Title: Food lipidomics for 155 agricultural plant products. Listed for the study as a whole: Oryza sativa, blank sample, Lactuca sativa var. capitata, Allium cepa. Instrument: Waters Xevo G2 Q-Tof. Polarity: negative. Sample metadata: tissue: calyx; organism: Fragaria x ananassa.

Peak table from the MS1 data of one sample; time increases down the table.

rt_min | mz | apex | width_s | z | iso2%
1.66 | 111.011 | 2.4e2 | 7 | - | -
1.67 | 469.334 | 4.6e2 | 7 | - | -
1.67 | 567.342 | 3.5e2 | 4 | - | -
1.67 | 624.242 | 1.8e2 | 6 | - | -
1.67 | 577.140 | 1.3e2 | 4 | - | -
1.68 | 659.281 | 2.8e2 | 2 | - | -
1.68 | 344.991 | 2.2e2 | 6 | - | -
1.69 | 583.372 | 4.6e2 | 4 | - | -
1.69 | 658.282 | 3.4e2 | 4 | - | -
1.69 | 608.414 | 3.2e2 | 9 | - | -
1.69 | 1036.608 | 3.0e2 | 7 | - | -
1.69 | 607.243 | 2.6e2 | 4 | - | -
1.69 | 1440.053 | 1.6e2 | 6 | - | -
1.69 | 134.865 | 1.5e2 | 3 | - | -
1.70 | 1033.600 | 6.0e2 | 12 | - | -
1.70 | 515.316 | 5.9e2 | 5 | - | -
1.70 | 539.332 | 5.6e2 | 6 | - | -
1.70 | 447.059 | 5.0e2 | 12 | - | -
1.70 | 597.216 | 3.8e2 | 10 | - | -
1.70 | 717.286 | 2.7e2 | 9 | - | -
1.70 | 568.339 | 2.4e2 | 4 | - | -
1.70 | 617.206 | 2.2e2 | 3 | - | -
1.70 | 1043.608 | 1.9e2 | 4 | - | -
1.70 | 1069.560 | 1.8e2 | 5 | - | -
1.70 | 590.410 | 1.3e2 | 8 | - | -
1.70 | 304.207 | 1.3e2 | 6 | - | -
1.72 | 1086.619 | 2.5e2 | 4 | - | -
1.72 | 614.232 | 2.1e2 | 5 | - | -
1.72 | 344.986 | 1.9e2 | 8 | - | -
1.74 | 1035.601 | 4.5e2 | 7 | - | -
1.74 | 111.007 | 2.2e2 | 11 | - | -
1.74 | 585.399 | 1.4e2 | 4 | - | -
1.74 | 1113.602 | 1.2e2 | 5 | - | -
1.75 | 191.020 | 5.9e2 | 11 | - | -
1.75 | 1084.638 | 2.0e2 | 9 | - | -
1.77 | 583.378 | 2.9e2 | 5 | - | -
1.77 | 144.880 | 2.3e2 | 8 | - | -
1.77 | 689.350 | 2.0e2 | 5 | - | -
1.78 | 133.015 | 3.9e2 | 8 | - | -
1.78 | 1439.045 | 3.3e2 | 3 | - | -
1.78 | 591.296 | 2.5e2 | 5 | - | -
1.78 | 889.481 | 1.9e2 | 7 | - | -
1.78 | 934.460 | 1.6e2 | 5 | - | -
1.79 | 539.338 | 3.9e2 | 5 | - | -
1.79 | 136.052 | 3.2e2 | 5 | - | -
1.81 | 134.034 | 2.4e2 | 4 | - | -
1.83 | 605.330 | 3.1e2 | 4 | - | -
1.84 | 158.978 | 3.8e2 | 6 | - | -
1.85 | 699.377 | 3.6e2 | 3 | - | -
1.85 | 412.040 | 3.0e2 | 3 | - | -
1.85 | 156.027 | 2.6e2 | 3 | - | -
1.86 | 411.043 | 5.8e2 | 2 | - | -
1.86 | 447.023 | 2.9e2 | 3 | - | -
1.87 | 490.022 | 4.5e2 | 7 | - | -
1.88 | 144.883 | 3.8e2 | 5 | - | -
1.88 | 221.840 | 6.7e2 | 5 | - | -
1.88 | 447.057 | 4.1e2 | 3 | - | -
1.88 | 471.344 | 3.9e2 | 1 | - | -
1.88 | 195.812 | 3.7e2 | 2 | - | -
1.89 | 614.234 | 6.2e2 | 3 | - | -
1.89 | 322.716 | 3.9e2 | 3 | - | -
1.89 | 199.803 | 3.8e2 | 3 | - | -
1.89 | 477.071 | 1.9e2 | 1 | - | -
1.90 | 615.224 | 3.0e2 | 2 | - | -
1.90 | 255.821 | 2.7e2 | 4 | - | -
1.91 | 197.808 | 6.2e2 | 2 | - | -
1.91 | 121.038 | 2.1e2 | 2 | - | -
1.91 | 107.024 | 1.6e2 | 4 | - | -
1.91 | 257.820 | 3.2e2 | 7 | - | -
1.91 | 148.053 | 1.8e2 | 3 | - | -
1.92 | 540.330 | 5.6e2 | 2 | - | -
1.92 | 197.811 | 4.1e2 | 2 | - | -
1.92 | 195.807 | 3.4e2 | 3 | - | -
1.92 | 115.001 | 2.3e2 | 1 | - | -
1.92 | 447.051 | 4.9e2 | 2 | - | -
1.93 | 470.323 | 1.4e2 | 4 | - | -
1.93 | 134.038 | 1.2e2 | 4 | - | -
1.93 | 300.999 | 5.1e2 | 1 | - | -
1.94 | 109.038 | 5.9e2 | 2 | - | -
1.94 | 133.012 | 4.4e2 | 4 | - | -
1.94 | 144.880 | 2.9e2 | 3 | - | -
1.94 | 160.844 | 2.1e2 | 1 | - | -
1.95 | 452.276 | 5.7e2 | 4 | - | -
1.95 | 540.333 | 2.9e2 | 3 | - | -
1.95 | 221.842 | 5.2e2 | 3 | - | -
1.96 | 886.485 | 2.2e2 | 1 | - | -
1.96 | 210.947 | 1.9e2 | 1 | - | -
1.96 | 320.717 | 4.8e2 | 4 | - | -
1.96 | 299.199 | 1.7e2 | 2 | - | -
1.96 | 261.891 | 1.6e2 | 3 | - | -
1.97 | 197.807 | 3.9e2 | 4 | - | -
1.97 | 784.434 | 2.0e2 | 3 | - | -
1.97 | 146.936 | 1.1e2 | 2 | - | -
1.97 | 180.839 | 6.8e2 | 11 | - | -
1.97 | 257.820 | 2.5e2 | 1 | - | -
1.97 | 142.882 | 1.6e2 | 2 | - | -
1.97 | 162.842 | 1.5e2 | 2 | - | -
1.97 | 158.973 | 3.6e2 | 4 | - | -
1.97 | 141.863 | 1.1e2 | 2 | - | -
1.98 | 472.349 | 2.7e2 | 2 | - | -
1.98 | 136.050 | 2.4e2 | 1 | - | -
1.98 | 121.039 | 2.2e2 | 2 | - | -
1.99 | 199.801 | 6.7e2 | 2 | - | -
1.99 | 221.846 | 3.6e2 | 2 | - | -
2.00 | 300.994 | 1.9e2 | 2 | - | -
2.00 | 255.824 | 2.2e2 | 2 | - | -
2.00 | 144.878 | 1.5e2 | 2 | - | -
2.01 | 692.183 | 2.6e2 | 2 | - | -
2.01 | 107.023 | 1.3e2 | 2 | - | -
2.01 | 219.841 | 5.0e2 | 2 | - | -
2.02 | 195.809 | 3.4e2 | 4 | - | -
2.02 | 447.052 | 2.7e2 | 2 | - | -
2.02 | 713.417 | 4.2e2 | 3 | - | -
2.02 | 630.168 | 4.0e2 | 2 | - | -
2.02 | 130.040 | 1.8e2 | 3 | - | -
2.03 | 300.997 | 2.7e2 | 2 | - | -
2.04 | 144.879 | 2.7e2 | 2 | - | -
2.04 | 144.922 | 1.3e2 | 2 | - | -
2.05 | 137.009 | 2.7e2 | 2 | - | -
2.05 | 322.715 | 3.4e2 | 3 | - | -
2.05 | 299.199 | 2.5e2 | 2 | - | -
2.05 | 160.840 | 1.5e2 | 1 | - | -
2.05 | 863.505 | 1.0e2 | 2 | - | -
2.05 | 148.051 | 1.3e2 | 3 | - | -
2.06 | 219.848 | 5.6e2 | 3 | - | -
2.06 | 647.404 | 3.6e2 | 2 | - | -
2.07 | 144.883 | 1.8e2 | 2 | - | -
2.07 | 659.410 | 1.2e2 | 2 | - | -
2.08 | 301.000 | 3.8e2 | 3 | - | -
2.08 | 158.978 | 3.0e2 | 2 | - | -
2.08 | 115.003 | 2.6e2 | 2 | - | -
2.08 | 261.892 | 1.9e2 | 3 | - | -
2.08 | 485.284 | 1.3e2 | 2 | - | -
2.08 | 195.812 | 3.2e2 | 3 | - | -
2.08 | 199.803 | 2.3e2 | 3 | - | -
2.08 | 121.040 | 1.8e2 | 2 | - | -
2.08 | 915.502 | 2.7e2 | 2 | - | -
2.08 | 177.904 | 2.0e2 | 2 | - | -
2.09 | 191.018 | 4.7e2 | 4 | - | -
2.09 | 221.842 | 4.4e2 | 2 | - | -
2.09 | 223.832 | 2.1e2 | 2 | - | -
2.09 | 257.823 | 3.4e2 | 2 | - | -
2.10 | 477.076 | 1.8e2 | 3 | - | -
2.10 | 144.877 | 2.6e2 | 2 | - | -
2.10 | 116.926 | 1.7e2 | 2 | - | -
2.11 | 111.011 | 5.0e2 | 2 | - | -
2.11 | 617.395 | 4.3e2 | 3 | - | -
2.11 | 263.894 | 1.9e2 | 2 | - | -
2.11 | 299.017 | 1.6e2 | 2 | - | -
2.11 | 106.039 | 1.4e2 | 2 | - | -
2.12 | 197.807 | 3.8e2 | 2 | - | -
2.12 | 324.717 | 1.8e2 | 5 | - | -
2.12 | 768.447 | 4.7e2 | 3 | - | -
2.12 | 658.397 | 1.5e2 | 3 | - | -
2.13 | 255.819 | 3.5e2 | 2 | - | -
2.13 | 674.390 | 3.0e2 | 2 | - | -
2.13 | 744.440 | 2.8e2 | 3 | - | -
2.13 | 144.882 | 2.6e2 | 1 | - | -
2.13 | 115.002 | 2.1e2 | 5 | - | -
2.13 | 300.995 | 4.4e2 | 2 | - | -
2.13 | 221.843 | 3.9e2 | 1 | - | -
2.13 | 344.989 | 1.4e2 | 2 | - | -
2.13 | 322.712 | 2.8e2 | 2 | - | -
2.13 | 618.384 | 1.8e2 | 2 | - | -
2.14 | 199.807 | 2.5e2 | 1 | - | -
2.14 | 142.881 | 2.0e2 | 6 | - | -
2.15 | 612.375 | 6.2e2 | 8 | - | -
2.15 | 134.035 | 1.6e2 | 8 | - | -
2.15 | 122.036 | 1.9e2 | 2 | - | -
2.15 | 657.399 | 1.6e2 | 2 | - | -
2.16 | 674.263 | 5.6e2 | 3 | - | -
2.16 | 602.344 | 3.6e2 | 4 | - | -
2.16 | 1079.757 | 3.4e2 | 3 | - | -
2.16 | 123.053 | 2.3e2 | 3 | - | -
2.16 | 676.201 | 1.8e2 | 5 | - | -
2.16 | 121.043 | 1.1e2 | 4 | - | -
2.17 | 144.924 | 1.6e2 | 3 | - | -
2.17 | 613.382 | 1.4e2 | 4 | - | -
2.17 | 1176.747 | 1.1e2 | 5 | - | -
2.18 | 627.362 | 5.9e2 | 5 | 1 | -
2.18 | 656.408 | 4.0e2 | 4 | - | -
2.18 | 182.837 | 1.2e2 | 5 | - | -
2.20 | 559.362 | 3.0e2 | 4 | - | -
2.21 | 1127.597 | 3.2e2 | 4 | - | -
2.21 | 111.012 | 2.0e2 | 5 | - | -
2.23 | 221.844 | 6.0e2 | 2 | - | -
2.23 | 133.011 | 3.3e2 | 6 | - | -
2.23 | 786.438 | 3.3e2 | 2 | - | -
2.23 | 199.803 | 2.3e2 | 2 | - | -
2.24 | 187.861 | 1.5e2 | 2 | - | -
2.24 | 624.398 | 1.1e2 | 3 | - | -
2.24 | 322.718 | 3.2e2 | 3 | - | -
2.25 | 320.716 | 3.7e2 | 6 | - | -
2.25 | 822.404 | 2.3e2 | 2 | - | -
2.25 | 628.381 | 2.0e2 | 2 | - | -
2.25 | 109.039 | 6.1e2 | 9 | - | -
2.25 | 210.949 | 1.2e2 | 2 | - | -
2.26 | 123.054 | 2.8e2 | 2 | - | -
2.27 | 785.472 | 3.8e2 | 2 | - | -
2.27 | 221.842 | 4.2e2 | 2 | - | -
2.27 | 107.023 | 3.0e2 | 3 | - | -
2.27 | 1168.642 | 2.5e2 | 6 | - | -
2.28 | 191.013 | 4.4e2 | 2 | - | -
2.28 | 271.230 | 3.6e2 | 2 | - | -
2.28 | 111.006 | 5.2e2 | 2 | - | -
2.28 | 611.375 | 5.0e2 | 5 | - | -
2.28 | 447.048 | 1.7e2 | 2 | - | -
2.28 | 725.433 | 1.2e2 | 2 | - | -
2.28 | 1126.593 | 5.8e2 | 4 | - | -
2.28 | 123.059 | 1.6e2 | 3 | - | -
2.29 | 162.837 | 2.1e2 | 4 | - | -
2.29 | 221.845 | 2.0e2 | 3 | - | -
2.29 | 271.224 | 4.6e2 | 2 | - | -
2.29 | 219.843 | 3.3e2 | 4 | - | -
2.29 | 257.818 | 2.1e2 | 3 | - | -
2.30 | 660.419 | 6.7e2 | 2 | - | -
2.30 | 195.810 | 3.6e2 | 4 | - | -
2.30 | 676.211 | 2.2e2 | 3 | - | -
2.30 | 134.036 | 1.5e2 | 2 | - | -
2.30 | 745.441 | 1.8e2 | 1 | - | -
2.31 | 755.462 | 5.4e2 | 2 | - | -
2.31 | 130.039 | 1.1e2 | 4 | - | -
2.31 | 122.035 | 1.7e2 | 1 | - | -
2.31 | 160.841 | 1.5e2 | 2 | - | -
2.31 | 197.805 | 3.2e2 | 5 | - | -
2.33 | 618.188 | 5.6e2 | 6 | - | -
2.33 | 300.996 | 4.0e2 | 5 | - | -
2.33 | 448.298 | 3.7e2 | 4 | - | -
2.33 | 584.274 | 2.9e2 | 3 | - | -
2.33 | 477.064 | 2.9e2 | 5 | - | -
2.33 | 344.983 | 1.4e2 | 3 | - | -
2.34 | 753.437 | 4.8e2 | 3 | - | -
2.34 | 144.880 | 2.6e2 | 4 | - | -
2.34 | 629.243 | 2.0e2 | 4 | - | -
2.34 | 585.305 | 1.8e2 | 7 | - | -
2.35 | 1421.991 | 6.3e2 | 5 | - | -
2.35 | 191.019 | 6.0e2 | 10 | - | -
2.35 | 551.341 | 5.7e2 | 5 | - | -
2.35 | 677.421 | 3.0e2 | 5 | - | -
2.35 | 581.393 | 2.0e2 | 3 | - | -
2.35 | 643.296 | 1.7e2 | 4 | - | -
2.36 | 616.193 | 6.7e2 | 6 | 1 | -
2.36 | 581.215 | 6.3e2 | 4 | - | -
2.36 | 858.656 | 4.8e2 | 3 | - | -
2.36 | 1036.586 | 1.6e2 | 4 | - | -
2.37 | 1423.989 | 6.7e2 | 4 | - | -
2.37 | 555.285 | 3.8e2 | 5 | 1 | 46
2.37 | 599.232 | 3.8e2 | 4 | - | -
2.37 | 136.049 | 2.0e2 | 5 | - | -
2.38 | 115.004 | 3.3e2 | 3 | - | -
2.38 | 995.634 | 2.7e2 | 3 | - | -
2.38 | 608.252 | 2.6e2 | 4 | - | -
2.39 | 144.883 | 2.9e2 | 8 | - | -
2.39 | 299.200 | 2.8e2 | 5 | - | -
2.40 | 863.500 | 6.6e2 | 4 | - | -
2.40 | 377.140 | 5.4e2 | 4 | - | -
2.40 | 669.460 | 2.0e2 | 3 | - | -
2.43 | 144.928 | 1.2e2 | 2 | - | -
2.44 | 101.932 | 5.3e2 | 2 | - | -
2.44 | 199.804 | 2.7e2 | 3 | - | -
2.44 | 740.464 | 2.1e2 | 5 | - | -
2.44 | 195.808 | 3.7e2 | 2 | - | -
2.44 | 320.712 | 2.9e2 | 5 | - | -
2.45 | 783.463 | 6.0e2 | 4 | - | -
2.45 | 123.053 | 1.4e2 | 7 | - | -
2.45 | 148.053 | 4.0e2 | 1 | - | -
2.45 | 111.007 | 1.9e2 | 3 | - | -
2.45 | 133.040 | 1.7e2 | 4 | - | -
2.46 | 142.879 | 1.6e2 | 2 | - | -
2.46 | 160.841 | 1.5e2 | 3 | - | -
2.46 | 569.358 | 1.4e2 | 2 | - | -
2.46 | 182.834 | 1.0e2 | 4 | - | -
2.47 | 197.807 | 5.4e2 | 2 | - | -
2.47 | 1170.650 | 1.8e2 | 1 | - | -
2.48 | 107.020 | 3.3e2 | 1 | - | -
2.48 | 320.716 | 2.3e2 | 3 | - | -
2.48 | 758.456 | 1.4e2 | 2 | - | -
2.48 | 1126.582 | 2.4e2 | 3 | - | -
2.49 | 747.458 | 1.8e2 | 3 | - | -
2.49 | 269.284 | 2.6e2 | 2 | - | -
2.50 | 746.464 | 6.2e2 | 4 | - | -
2.50 | 322.708 | 4.6e2 | 1 | - | -
2.50 | 447.056 | 2.9e2 | 4 | - | -
2.50 | 121.039 | 1.9e2 | 1 | - | -
2.50 | 645.407 | 6.8e2 | 2 | - | -
2.50 | 221.841 | 4.4e2 | 4 | - | -
2.50 | 663.414 | 1.2e2 | 2 | - | -
2.51 | 123.058 | 1.8e2 | 1 | - | -
2.52 | 159.972 | 1.9e2 | 4 | - | -
2.52 | 219.840 | 5.9e2 | 2 | - | -
2.52 | 299.196 | 2.1e2 | 3 | - | -
2.52 | 748.466 | 1.7e2 | 4 | - | -
2.52 | 136.050 | 3.4e2 | 2 | - | -
2.53 | 199.807 | 2.1e2 | 5 | - | -
2.53 | 148.052 | 1.7e2 | 2 | - | -
2.54 | 191.021 | 4.6e2 | 2 | - | -
2.54 | 1170.640 | 4.4e2 | 3 | 1 | -
2.54 | 646.420 | 4.1e2 | 3 | - | -
2.54 | 1206.633 | 1.4e2 | 3 | - | -
2.54 | 120.058 | 1.2e2 | 2 | - | -
2.54 | 472.356 | 5.6e2 | 3 | - | -
2.55 | 472.345 | 6.5e2 | 3 | - | -
2.55 | 645.419 | 5.6e2 | 4 | - | -
2.55 | 144.882 | 3.6e2 | 3 | - | -
2.55 | 646.410 | 4.5e2 | 4 | - | -
2.55 | 106.038 | 1.7e2 | 2 | - | -
2.55 | 905.506 | 1.1e2 | 2 | - | -
2.56 | 219.854 | 4.7e2 | 2 | - | -
2.56 | 142.881 | 3.2e2 | 3 | - | -
2.56 | 477.074 | 3.0e2 | 2 | - | -
2.56 | 591.261 | 1.2e2 | 4 | - | -
2.57 | 1170.620 | 1.5e2 | 2 | - | -
2.57 | 320.715 | 2.4e2 | 2 | - | -
2.58 | 322.711 | 2.9e2 | 2 | - | -
2.58 | 219.845 | 4.2e2 | 2 | - | -
2.58 | 299.198 | 2.4e2 | 2 | - | -
2.58 | 750.464 | 2.3e2 | 2 | - | -
2.58 | 191.018 | 6.1e2 | 3 | - | -
2.59 | 884.515 | 1.3e2 | 4 | - | -
2.59 | 1105.599 | 6.3e2 | 5 | - | -
2.59 | 121.042 | 1.7e2 | 2 | - | -
2.59 | 134.038 | 1.4e2 | 2 | - | -
2.60 | 796.477 | 4.5e2 | 3 | - | -
2.60 | 797.492 | 2.1e2 | 3 | - | -
2.60 | 1129.615 | 5.8e2 | 2 | - | -
2.60 | 195.810 | 3.1e2 | 4 | - | -
2.61 | 221.843 | 4.0e2 | 4 | - | -
2.61 | 144.883 | 4.0e2 | 1 | - | -
2.61 | 868.505 | 1.6e2 | 3 | - | -
2.61 | 107.026 | 1.4e2 | 5 | - | -
2.62 | 618.391 | 4.2e2 | 3 | - | -
2.62 | 199.807 | 3.7e2 | 2 | - | -
2.62 | 197.813 | 2.8e2 | 1 | - | -
2.63 | 635.408 | 2.8e2 | 3 | 1 | -
2.63 | 453.335 | 5.2e2 | 3 | 1 | -
2.63 | 1104.615 | 4.4e2 | 2 | - | -
2.64 | 121.041 | 2.8e2 | 2 | - | -
2.64 | 133.013 | 1.9e2 | 1 | - | -
2.65 | 195.810 | 3.3e2 | 1 | - | -
2.65 | 322.705 | 2.9e2 | 3 | - | -
2.65 | 160.838 | 2.1e2 | 3 | - | -
2.65 | 571.383 | 2.0e2 | 2 | - | -
2.65 | 872.533 | 3.7e2 | 2 | - | -
2.65 | 1129.616 | 1.4e2 | 2 | - | -
2.66 | 221.838 | 3.5e2 | 3 | - | -
2.66 | 701.438 | 3.3e2 | 2 | - | -
2.66 | 453.344 | 2.9e2 | 3 | - | -
2.66 | 320.714 | 2.9e2 | 2 | - | -
2.66 | 111.009 | 1.5e2 | 2 | - | -
2.66 | 101.932 | 5.5e2 | 2 | - | -
2.66 | 561.376 | 4.4e2 | 2 | - | -
2.66 | 142.882 | 1.4e2 | 2 | - | -
2.66 | 257.819 | 1.2e2 | 2 | - | -
2.67 | 1128.583 | 3.3e2 | 4 | - | -
2.67 | 1102.603 | 2.3e2 | 2 | - | -
2.68 | 784.463 | 2.9e2 | 2 | - | -
2.69 | 219.846 | 6.1e2 | 5 | - | -
2.69 | 299.200 | 2.3e2 | 2 | - | -
2.69 | 111.009 | 1.7e2 | 2 | - | -
2.69 | 324.713 | 1.7e2 | 2 | - | -
2.69 | 1013.563 | 5.1e2 | 2 | - | -
2.69 | 144.882 | 2.5e2 | 3 | - | -
2.69 | 1012.565 | 1.1e2 | 2 | - | -
2.70 | 1003.546 | 6.4e2 | 3 | - | -
2.70 | 191.020 | 6.7e2 | 2 | - | -
2.70 | 280.236 | 3.2e2 | 2 | - | -
2.70 | 142.885 | 1.6e2 | 3 | - | -
2.71 | 197.810 | 3.2e2 | 4 | - | -
2.71 | 197.804 | 4.7e2 | 4 | - | -
2.71 | 195.811 | 3.0e2 | 2 | - | -
2.71 | 1106.603 | 2.8e2 | 2 | - | -
2.71 | 610.382 | 1.8e2 | 1 | - | -
2.71 | 257.818 | 1.5e2 | 3 | - | -
2.72 | 1013.570 | 6.8e2 | 3 | 1 | -
2.72 | 1050.549 | 2.0e2 | 2 | - | -
2.72 | 952.567 | 4.8e2 | 1 | - | -
2.73 | 998.565 | 5.1e2 | 3 | 1 | -
2.73 | 645.417 | 4.6e2 | 3 | - | -
2.73 | 950.553 | 4.2e2 | 2 | - | -
2.73 | 134.034 | 2.2e2 | 3 | - | -
2.73 | 989.552 | 1.9e2 | 3 | - | -
2.73 | 1030.558 | 3.6e2 | 4 | - | -
2.73 | 987.544 | 2.9e2 | 4 | - | -
2.73 | 279.233 | 2.4e2 | 1 | - | -
2.73 | 159.976 | 2.4e2 | 2 | - | -
2.74 | 507.306 | 3.9e2 | 3 | - | -
2.74 | 144.923 | 2.4e2 | 2 | - | -
2.74 | 681.421 | 1.4e2 | 2 | - | -
2.75 | 855.522 | 3.4e2 | 2 | 1 | -
2.75 | 142.880 | 1.6e2 | 3 | - | -
2.75 | 299.257 | 1.5e2 | 2 | - | -
2.76 | 453.336 | 4.4e2 | 2 | - | -
2.76 | 645.412 | 4.1e2 | 2 | - | -
2.76 | 327.296 | 2.0e2 | 3 | - | -
2.76 | 752.458 | 1.9e2 | 3 | - | -
2.76 | 1094.601 | 3.7e2 | 3 | - | -
2.76 | 130.041 | 1.6e2 | 2 | - | -
2.77 | 320.721 | 3.2e2 | 2 | - | -
2.77 | 1030.582 | 2.2e2 | 2 | - | -
2.77 | 477.063 | 1.8e2 | 2 | - | -
